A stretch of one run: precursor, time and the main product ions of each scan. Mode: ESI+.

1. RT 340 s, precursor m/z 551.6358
85.0869 (123)
223.0693 (117)
226.0497 (162)
237.9724 (104)
258.9723 (162)
265.1399 (104)
274.8293 (117)
282.9925 (149)
325.1562 (143)
331.2997 (136)
355.2290 (149)
375.2144 (104)
412.8658 (149)
447.1084 (104)
508.2629 (110)
521.1718 (104)
551.6327 (999)

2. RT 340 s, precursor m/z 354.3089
76.9965 (101)
82.9388 (89)
93.0314 (61)
113.0261 (46)
117.0688 (183)
121.0702 (76)
147.0764 (63)
163.0684 (71)
163.1152 (76)
181.0791 (71)
198.0856 (63)
202.1604 (43)
209.2330 (61)
211.1877 (66)
265.1606 (58)
294.9917 (51)
296.2891 (53)
304.8811 (61)
313.2880 (254)
314.2875 (68)
331.3034 (999)
331.7931 (41)
332.3374 (74)
340.2133 (56)

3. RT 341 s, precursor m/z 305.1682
80.9423 (288)
101.0548 (423)
121.0258 (440)
190.0112 (457)
219.8779 (339)
234.8911 (339)
235.8948 (356)
245.0506 (322)
246.0718 (593)
252.9022 (339)
254.8979 (305)
262.8293 (627)
262.8889 (609)
280.8728 (322)
280.9027 (999)
282.8854 (440)
303.1366 (288)

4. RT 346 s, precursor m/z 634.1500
223.0583 (90)
225.0505 (90)
227.0373 (70)
255.1337 (55)
295.2614 (40)
300.0794 (121)
302.0639 (48)
331.2245 (48)
333.3778 (42)
335.1135 (50)
353.7507 (48)
355.0787 (55)
356.0804 (134)
357.0891 (48)
358.0622 (103)
365.1726 (48)
371.0979 (66)
372.1067 (61)
373.0988 (167)
373.9185 (46)
374.0990 (101)
395.0900 (50)
431.0939 (59)
449.2382 (42)
549.4497 (57)
586.5332 (42)
632.5045 (42)
634.1561 (999)

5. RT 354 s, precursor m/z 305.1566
139.0809 (80)
153.0985 (45)
187.1495 (64)
191.8915 (114)
200.8978 (66)
211.8943 (42)
214.9935 (61)
226.8749 (69)
227.9135 (45)
234.8936 (154)
236.9051 (93)
237.9410 (48)
244.8815 (66)
265.8905 (69)
280.8758 (96)
282.8987 (303)
287.2119 (66)
298.9065 (50)
303.1732 (58)
305.1578 (999)

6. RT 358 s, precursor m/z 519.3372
147.1136 (61)
162.9136 (56)
179.1176 (53)
190.9071 (61)
207.0306 (51)
235.0527 (141)
291.1154 (143)
298.1571 (58)
303.0487 (56)
347.1354 (131)
347.1798 (999)
348.1798 (199)
372.9790 (53)
386.7334 (78)
393.2755 (70)
403.0203 (63)
403.2368 (656)
404.2444 (187)
412.9762 (56)
459.3011 (644)
459.4108 (95)
460.3024 (416)
461.3069 (187)
474.9532 (66)
476.3831 (53)
481.2795 (114)
482.2813 (97)
517.3718 (53)

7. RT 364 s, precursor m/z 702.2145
167.0529 (44)
223.0636 (383)
224.0667 (78)
225.0416 (117)
281.0516 (125)
285.0074 (46)
297.0855 (266)
298.0844 (59)
299.0630 (306)
300.0621 (68)
341.0180 (95)
355.0696 (477)
356.0691 (276)
357.0704 (117)
359.0257 (160)
360.0319 (67)
371.1012 (999)
372.1044 (213)
373.0977 (258)
429.0889 (280)
430.0849 (162)
431.0856 (103)
445.1172 (483)
446.1195 (160)
446.1548 (45)
447.1101 (82)
519.1445 (39)
668.1754 (40)

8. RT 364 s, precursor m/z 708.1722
169.0566 (57)
184.0747 (69)
223.0627 (54)
224.0759 (82)
226.0603 (62)
269.0006 (74)
287.0103 (54)
297.0789 (77)
299.0623 (82)
300.0549 (64)
301.0516 (59)
355.0679 (152)
356.0703 (92)
357.0670 (188)
358.0676 (90)
359.0635 (56)
361.0385 (59)
371.1089 (54)
373.0995 (208)
374.0991 (195)
375.0964 (85)
430.1028 (59)
432.0847 (88)
445.1239 (49)
447.1214 (70)
448.1148 (75)
522.1282 (62)
708.1714 (999)

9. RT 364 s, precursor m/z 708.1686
168.0343 (42)
223.0647 (108)
225.0577 (62)
227.0352 (47)
285.0119 (43)
285.0610 (42)
299.0791 (42)
300.0632 (59)
301.0579 (51)
355.0722 (40)
356.0601 (61)
357.0666 (194)
358.0764 (89)
359.3785 (44)
372.0904 (48)
373.0996 (214)
374.0936 (54)
375.0953 (141)
389.1181 (36)
429.0953 (70)
431.0834 (122)
432.0877 (63)
434.0556 (42)
447.1204 (61)
449.1252 (40)
573.0352 (35)
696.3081 (35)
708.1693 (999)

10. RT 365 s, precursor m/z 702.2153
149.0453 (67)
167.0548 (69)
223.0616 (367)
224.0624 (86)
225.0443 (134)
281.0479 (120)
285.0091 (120)
297.0855 (204)
297.1284 (54)
298.0804 (126)
299.0620 (225)
341.0232 (61)
355.0710 (491)
356.0723 (147)
357.0651 (185)
358.0660 (60)
359.0337 (100)
361.0265 (69)
371.0562 (62)
371.1030 (999)
372.1035 (282)
373.0945 (76)
429.0879 (388)
430.0943 (76)
431.0876 (165)
445.1202 (474)
446.1184 (253)
447.1266 (174)

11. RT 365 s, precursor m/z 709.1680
157.9815 (54)
173.0764 (72)
191.9068 (99)
212.9998 (42)
228.0613 (46)
269.0033 (42)
287.0179 (70)
289.9937 (56)
319.1250 (40)
335.1260 (52)
338.1089 (60)
365.1446 (44)
371.0997 (123)
374.1071 (60)
374.1757 (54)
412.7672 (46)
432.0919 (46)
447.0900 (50)
480.7127 (48)
587.6240 (44)
628.6335 (42)
637.8913 (48)
638.9003 (54)
707.1146 (115)
707.1674 (999)
707.2586 (46)
707.3013 (44)
709.1689 (516)

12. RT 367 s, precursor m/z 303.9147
232.8793 (237)
234.8973 (812)
236.9089 (999)
244.9112 (262)
251.8915 (287)
254.8991 (287)
254.9167 (287)
255.9024 (200)
258.1398 (475)
262.0126 (400)
262.8876 (762)
264.8947 (350)
265.0166 (300)
268.9150 (362)
279.8984 (262)
280.9021 (637)
298.9152 (575)
302.0287 (387)

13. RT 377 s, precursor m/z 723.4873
215.0502 (59)
237.1581 (40)
251.0348 (54)
351.1107 (65)
363.1570 (49)
378.9779 (40)
383.1369 (87)
439.2071 (54)
495.2543 (170)
496.2679 (72)
497.2636 (47)
511.6729 (44)
551.2457 (45)
551.3351 (563)
552.3288 (119)
602.5701 (42)
603.8986 (42)
607.3943 (210)
608.4073 (182)
663.4489 (999)
664.4584 (455)
665.4224 (70)
665.4752 (87)
666.6828 (52)
673.9850 (45)
685.4366 (245)
686.4297 (51)
705.7841 (42)

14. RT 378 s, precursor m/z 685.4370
223.1285 (43)
235.9783 (59)
389.9181 (41)
390.8746 (41)
401.0950 (41)
430.3362 (46)
476.9561 (77)
496.2777 (54)
507.8453 (61)
569.2927 (59)
596.8353 (51)
625.3829 (46)
664.4662 (43)
665.4526 (59)
666.4608 (51)
673.3708 (46)
681.6570 (51)
682.5915 (43)
685.4433 (999)

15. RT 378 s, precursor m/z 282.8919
89.0566 (173)
91.0704 (48)
124.0826 (71)
133.0814 (155)
163.0673 (44)
216.9420 (52)
219.9854 (46)
226.1289 (44)
233.8977 (111)
239.1505 (52)
241.8565 (48)
243.8839 (417)
251.8991 (68)
254.8978 (111)
256.8900 (67)
259.9016 (143)
261.8590 (51)
261.8939 (999)
262.8921 (44)
263.8944 (81)
264.2237 (46)
264.8865 (114)
271.9161 (44)
279.9068 (634)
280.9046 (259)
281.1331 (162)
281.2369 (67)
282.8951 (231)

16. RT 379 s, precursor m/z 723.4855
190.8985 (21)
383.1333 (46)
439.2056 (68)
495.2666 (228)
496.2618 (47)
551.3270 (287)
551.3900 (21)
552.3337 (105)
553.3361 (27)
607.3904 (509)
608.3933 (160)
609.4103 (21)
622.0216 (22)
662.7974 (20)
663.4539 (999)
664.3588 (25)
664.4576 (398)
665.4725 (100)
685.4340 (236)
686.4398 (81)

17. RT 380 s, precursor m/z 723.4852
383.1296 (20)
439.2070 (78)
495.2665 (72)
496.2681 (40)
551.3296 (169)
552.3334 (70)
607.3918 (293)
608.3957 (136)
609.4022 (23)
663.4543 (999)
664.4579 (443)
665.4571 (143)
685.4339 (199)
686.4361 (94)

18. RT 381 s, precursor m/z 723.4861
327.0789 (26)
439.2020 (42)
495.2702 (104)
496.2727 (57)
551.3316 (218)
552.3354 (75)
607.3911 (318)
608.3966 (125)
609.4021 (36)
663.4546 (999)
664.4571 (473)
665.4601 (107)
685.4331 (175)
686.4454 (40)
687.4380 (25)

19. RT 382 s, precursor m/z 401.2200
134.1153 (72)
188.1084 (72)
222.0145 (66)
247.9307 (66)
276.0894 (77)
309.8278 (72)
337.0098 (72)
344.6645 (77)
345.9976 (77)
352.6785 (999)
353.6803 (176)
354.1876 (267)
355.6721 (72)
357.9947 (88)
358.0305 (83)
360.6909 (99)
361.6871 (129)
368.0050 (146)
378.0013 (358)
378.1923 (83)
381.0931 (69)
389.2092 (74)
389.7094 (187)
390.2107 (116)
391.2105 (132)
396.1043 (69)
399.3242 (83)
401.2191 (83)

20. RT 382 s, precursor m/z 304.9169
102.9423 (90)
193.8858 (112)
194.8740 (122)
198.9935 (106)
209.8243 (117)
209.9002 (117)
211.0208 (128)
216.8878 (175)
217.8675 (117)
225.1147 (90)
232.8797 (101)
236.8998 (202)
238.9047 (106)
244.8816 (181)
250.9061 (138)
252.9036 (255)
254.8931 (112)
256.9033 (138)
262.8877 (282)
263.8869 (122)
264.8913 (159)
274.7438 (159)
280.9008 (999)
281.8951 (266)
284.8892 (101)
298.9069 (346)
300.9235 (101)
303.1412 (154)

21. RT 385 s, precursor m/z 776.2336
149.0427 (107)
167.0547 (84)
223.0629 (358)
224.0647 (86)
225.0435 (114)
281.0497 (187)
285.0121 (112)
297.0833 (207)
299.0621 (350)
300.0668 (88)
355.0688 (706)
356.0703 (306)
359.0240 (171)
371.1019 (999)
372.1002 (541)
373.1069 (246)
374.1018 (105)
415.0368 (91)
429.0897 (338)
430.0979 (127)
445.1200 (463)
446.1234 (261)
447.1169 (247)
503.1131 (123)
504.1032 (120)
519.1444 (81)
520.1295 (90)
521.1416 (84)

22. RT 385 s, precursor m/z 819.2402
153.0615 (127)
221.0828 (110)
223.0556 (184)
281.0524 (150)
285.0101 (314)
286.0125 (137)
297.0854 (197)
299.0611 (999)
301.0580 (237)
355.0677 (819)
355.1154 (114)
356.0759 (224)
359.0276 (254)
360.0323 (324)
371.1037 (979)
372.0986 (444)
373.1024 (234)
415.0385 (117)
429.0902 (581)
430.0969 (324)
445.1244 (464)
446.1165 (247)
503.1084 (581)
504.1062 (224)
505.1065 (187)
608.3984 (140)
663.4551 (127)
727.1658 (107)

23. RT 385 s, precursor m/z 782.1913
223.0627 (307)
224.0621 (284)
225.0533 (225)
267.0023 (196)
287.0070 (173)
297.0872 (170)
299.0602 (242)
300.0568 (235)
301.0593 (304)
343.0261 (176)
355.0698 (480)
356.0735 (741)
357.0717 (999)
358.0637 (271)
371.1048 (617)
373.0969 (346)
374.1012 (228)
429.0905 (258)
431.0945 (193)
432.0786 (206)
445.1258 (232)
446.1216 (189)
447.1205 (832)
448.1252 (215)
503.0988 (199)
505.1070 (291)
779.2171 (166)
782.1924 (891)

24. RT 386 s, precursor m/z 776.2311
207.0324 (55)
223.0611 (330)
225.0424 (101)
281.0525 (66)
285.0086 (110)
297.0851 (182)
299.0642 (305)
300.0632 (109)
341.0206 (63)
355.0695 (473)
356.0683 (206)
357.0659 (94)
359.0271 (126)
361.0284 (52)
371.1009 (999)
372.1028 (290)
373.0981 (184)
374.1009 (84)
429.0899 (224)
430.0894 (98)
431.0869 (83)
445.1216 (406)
446.1230 (188)
447.1170 (124)
503.1054 (167)
504.1074 (94)
505.1045 (82)
519.1425 (88)

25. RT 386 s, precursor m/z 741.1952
147.0639 (82)
149.0403 (161)
167.0528 (88)
168.0520 (62)
221.0835 (103)
225.0402 (229)
239.0935 (272)
281.0514 (250)
282.0496 (70)
295.1028 (91)
299.0611 (999)
300.0584 (139)
344.9763 (100)
355.0720 (151)
356.0654 (166)
357.0754 (68)
359.0330 (268)
360.0328 (136)
415.0345 (216)
416.0412 (65)
417.0324 (126)
429.0869 (440)
430.0890 (243)
431.0810 (129)
432.0876 (64)
503.1059 (627)
504.1010 (145)
505.1113 (130)

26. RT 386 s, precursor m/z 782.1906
149.0444 (266)
223.0596 (474)
225.0423 (325)
281.0533 (241)
297.0795 (191)
299.0629 (350)
300.0588 (387)
301.0598 (441)
337.1055 (221)
355.0687 (429)
356.0706 (325)
357.0694 (791)
358.0662 (187)
359.0309 (221)
360.0244 (191)
361.0240 (204)
363.0203 (200)
371.1036 (903)
372.0984 (487)
373.1003 (670)
375.0991 (254)
430.0915 (254)
431.0892 (524)
432.0660 (183)
446.1195 (441)
447.1169 (341)
448.1191 (312)
782.1851 (999)

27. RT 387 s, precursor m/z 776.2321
223.0611 (260)
225.0423 (135)
281.0401 (80)
285.0085 (93)
297.0807 (205)
298.0801 (51)
299.0592 (225)
355.0709 (705)
356.0729 (180)
357.0677 (250)
359.0285 (105)
371.1009 (999)
372.1042 (372)
373.0988 (173)
374.0911 (61)
429.0884 (295)
430.0905 (122)
445.1221 (549)
446.1232 (187)
447.1192 (89)
503.1119 (257)
504.1094 (67)
504.1651 (59)
506.0993 (53)
519.1428 (166)
520.1116 (55)
741.1877 (67)
743.2015 (56)

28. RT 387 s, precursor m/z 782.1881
124.0765 (196)
147.0641 (300)
190.9021 (216)
223.0634 (517)
224.0659 (321)
225.0558 (307)
282.1299 (224)
298.0782 (328)
299.0615 (279)
301.0605 (272)
355.0721 (559)
356.0733 (279)
356.1653 (245)
357.0742 (224)
358.0637 (231)
372.1027 (999)
373.1031 (663)
374.0984 (496)
375.1071 (231)
416.0381 (231)
430.1098 (203)
431.0930 (370)
445.1215 (238)
446.1368 (349)
447.1218 (314)
450.1273 (251)
732.4487 (203)
782.1934 (552)

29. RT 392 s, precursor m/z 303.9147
127.9601 (185)
177.8869 (155)
179.9842 (215)
206.8725 (155)
207.8864 (148)
209.9015 (148)
216.8821 (222)
218.9023 (170)
234.8941 (718)
236.9126 (740)
244.8953 (296)
245.8944 (192)
250.8922 (244)
252.9072 (274)
254.8862 (148)
258.9233 (178)
261.1313 (215)
262.8893 (992)
263.8972 (178)
269.0019 (148)
278.9158 (185)
280.8966 (999)
281.8996 (481)
282.9034 (385)
283.7895 (148)
298.9068 (444)
300.9016 (274)
301.3475 (200)

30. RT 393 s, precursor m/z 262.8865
167.0452 (35)
176.9711 (27)
177.1592 (33)
189.9812 (32)
192.8738 (36)
193.8830 (45)
194.9955 (39)
198.2492 (24)
208.9882 (27)
219.0991 (51)
219.8634 (33)
220.8580 (24)
221.0857 (35)
233.9083 (57)
234.8924 (109)
235.9003 (38)
236.8958 (29)
243.8874 (57)
244.8937 (59)
259.7205 (30)
261.1298 (999)
261.2040 (39)

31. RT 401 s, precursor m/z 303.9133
93.0651 (100)
111.0747 (91)
191.0611 (105)
192.8844 (100)
203.1087 (114)
209.8988 (119)
218.9079 (100)
232.9052 (100)
234.8925 (643)
235.8914 (100)
239.9032 (123)
242.1880 (123)
244.8847 (155)
252.8982 (251)
254.9017 (365)
256.9594 (105)
262.8932 (338)
263.8893 (137)
267.0147 (123)
270.8639 (132)
278.9074 (169)
280.0319 (110)
280.9032 (999)
282.8956 (433)
297.9170 (123)
298.9105 (406)
300.9015 (178)
301.9149 (155)

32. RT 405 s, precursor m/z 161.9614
117.9543 (653)
119.0857 (280)
122.0212 (306)
127.9502 (226)
129.9614 (240)
132.9603 (426)
135.9864 (213)
145.9639 (346)
152.9527 (386)
161.9618 (999)

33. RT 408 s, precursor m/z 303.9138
151.9296 (122)
173.0748 (99)
191.8894 (236)
195.8805 (90)
214.8692 (113)
218.8919 (118)
232.8815 (170)
234.8980 (519)
235.8932 (94)
238.9118 (104)
239.1056 (99)
240.8754 (99)
250.8876 (137)
252.8911 (254)
258.0888 (108)
262.8909 (659)
265.8936 (122)
270.9032 (179)
270.9339 (118)
278.9062 (141)
280.9019 (999)
281.8977 (137)
282.8966 (179)
282.9143 (221)
284.0063 (94)
298.9062 (184)
300.8792 (118)
300.9013 (90)

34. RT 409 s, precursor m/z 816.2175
149.0416 (83)
221.0783 (128)
225.0436 (185)
239.0972 (394)
267.0024 (52)
270.9882 (52)
281.0495 (156)
285.0135 (116)
293.8843 (73)
299.0631 (303)
300.0672 (73)
301.0628 (100)
340.0352 (50)
355.0684 (999)
355.1269 (77)
356.0725 (454)
357.0654 (211)
359.0342 (128)
373.0822 (66)
375.0621 (56)
402.9667 (54)
415.0391 (83)
416.0358 (87)
429.0868 (102)
489.0466 (70)
503.1075 (66)
731.0242 (77)
771.9814 (56)

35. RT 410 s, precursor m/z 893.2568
223.0625 (229)
225.0372 (75)
239.0918 (158)
281.0509 (326)
285.0051 (95)
286.0032 (84)
299.0656 (352)
300.0604 (115)
301.0631 (87)
341.0184 (87)
355.0684 (999)
356.0737 (353)
357.0730 (211)
359.0289 (188)
371.1027 (684)
372.1008 (134)
373.0932 (162)
429.0915 (407)
430.0937 (90)
431.0856 (142)
445.1223 (246)
446.1266 (112)
503.1144 (99)
505.1066 (115)
519.1376 (105)
577.1254 (145)
816.2122 (87)
875.2469 (138)

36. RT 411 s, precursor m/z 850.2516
223.0611 (287)
225.0392 (98)
281.0475 (174)
282.0510 (100)
285.0081 (165)
297.0816 (160)
298.0850 (79)
299.0642 (319)
300.0700 (87)
341.0130 (96)
355.0713 (674)
356.0761 (120)
357.0709 (174)
359.0348 (98)
360.0280 (109)
371.0999 (999)
372.1016 (415)
373.0956 (298)
374.0871 (85)
429.0962 (195)
430.0962 (175)
431.0922 (108)
432.0851 (68)
445.1203 (541)
446.1207 (139)
447.1274 (77)
577.1245 (66)
850.2480 (74)

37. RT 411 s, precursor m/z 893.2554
221.0866 (175)
223.0564 (162)
281.0481 (172)
285.0103 (109)
297.0842 (212)
299.0601 (476)
300.0653 (129)
355.0758 (999)
356.0681 (417)
357.0650 (106)
358.0698 (222)
359.0262 (182)
360.0278 (235)
371.0960 (453)
372.0988 (433)
373.0824 (199)
415.0383 (169)
429.0882 (404)
445.1185 (576)
446.1278 (202)
447.1092 (175)
503.1077 (212)
519.1262 (142)
577.1218 (149)
799.1876 (106)
800.1927 (112)
815.2172 (179)
876.2455 (142)

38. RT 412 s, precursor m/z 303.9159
113.0547 (85)
192.8966 (133)
209.8809 (63)
210.9088 (72)
216.8822 (136)
218.9024 (220)
220.0128 (63)
220.8723 (63)
222.8638 (75)
228.0873 (63)
229.8707 (63)
232.8742 (69)
234.8946 (404)
236.8988 (169)
239.8741 (103)
252.9074 (456)
255.9747 (87)
257.9636 (69)
261.1151 (69)
261.9462 (87)
263.8993 (81)
270.9006 (75)
272.9039 (175)
280.8990 (999)
281.9025 (75)
282.8992 (160)
298.9114 (157)
302.0747 (69)

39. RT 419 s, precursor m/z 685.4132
117.9562 (71)
133.0946 (84)
197.1212 (71)
223.0948 (84)
299.1046 (76)
318.9674 (60)
322.1387 (55)
323.8735 (55)
324.1975 (68)
345.0693 (68)
346.0693 (68)
349.0899 (84)
402.1149 (60)
457.1946 (63)
488.7051 (60)
489.7885 (68)
511.1014 (63)
513.2605 (298)
514.2720 (58)
557.2068 (58)
569.2578 (81)
569.3225 (494)
570.3188 (81)
607.0185 (68)
625.3812 (999)
626.3852 (290)
643.6148 (60)
683.3292 (65)

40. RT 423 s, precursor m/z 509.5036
152.9733 (72)
226.2146 (121)
243.2416 (127)
254.0859 (75)
254.2500 (371)
261.0343 (85)
271.2762 (347)
272.2440 (81)
281.2943 (85)
282.2796 (603)
283.2805 (72)
309.3271 (81)
310.3075 (87)
318.7953 (72)
321.2863 (75)
338.9220 (78)
353.8815 (78)
402.9977 (75)
463.7445 (100)
467.8288 (78)
479.7706 (78)
480.1658 (87)
485.8348 (97)
487.0423 (112)
487.8214 (109)
489.7990 (154)
490.0634 (75)
509.5092 (999)

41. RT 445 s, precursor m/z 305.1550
111.0617 (37)
133.9288 (23)
137.0582 (26)
173.9383 (32)
182.0559 (26)
191.8871 (34)
194.8944 (29)
209.8972 (62)
211.8930 (24)
234.8936 (61)
235.9012 (49)
236.8892 (26)
237.9372 (26)
244.8818 (57)
246.8414 (29)
248.1405 (42)
250.8832 (27)
252.9063 (67)
254.8801 (35)
254.9067 (40)
262.8327 (33)
280.8983 (172)
281.8996 (73)
282.8973 (98)
298.9150 (33)
301.8835 (39)
302.9019 (22)
305.1574 (999)

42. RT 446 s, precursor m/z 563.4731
115.9519 (29)
137.0804 (29)
153.0517 (58)
191.1100 (38)
209.1168 (180)
210.1185 (51)
219.1627 (35)
237.1143 (191)
255.1235 (46)
281.2982 (95)
282.2798 (999)
283.2841 (126)
286.8219 (40)
291.1678 (30)
293.1220 (37)
293.1736 (215)
294.1793 (41)
299.3050 (126)
309.3214 (124)
310.3118 (795)
311.3159 (156)
327.3330 (115)
328.3404 (32)
365.2144 (39)
507.4048 (85)
542.1937 (39)
560.5011 (30)
563.4700 (233)

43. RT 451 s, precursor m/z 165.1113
83.0567 (100)
84.9543 (37)
98.0527 (51)
105.9267 (53)
107.0518 (33)
111.0868 (39)
124.0840 (57)
124.1108 (61)
125.1038 (57)
127.9506 (37)
136.0860 (65)
148.0880 (188)
149.1052 (37)
165.1099 (999)

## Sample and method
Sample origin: Homo sapiens
Mass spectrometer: maXis
Study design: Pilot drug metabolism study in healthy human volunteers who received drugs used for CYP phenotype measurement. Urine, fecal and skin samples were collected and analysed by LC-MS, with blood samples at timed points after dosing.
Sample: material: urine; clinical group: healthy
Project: DrugMetabolism
Keywords: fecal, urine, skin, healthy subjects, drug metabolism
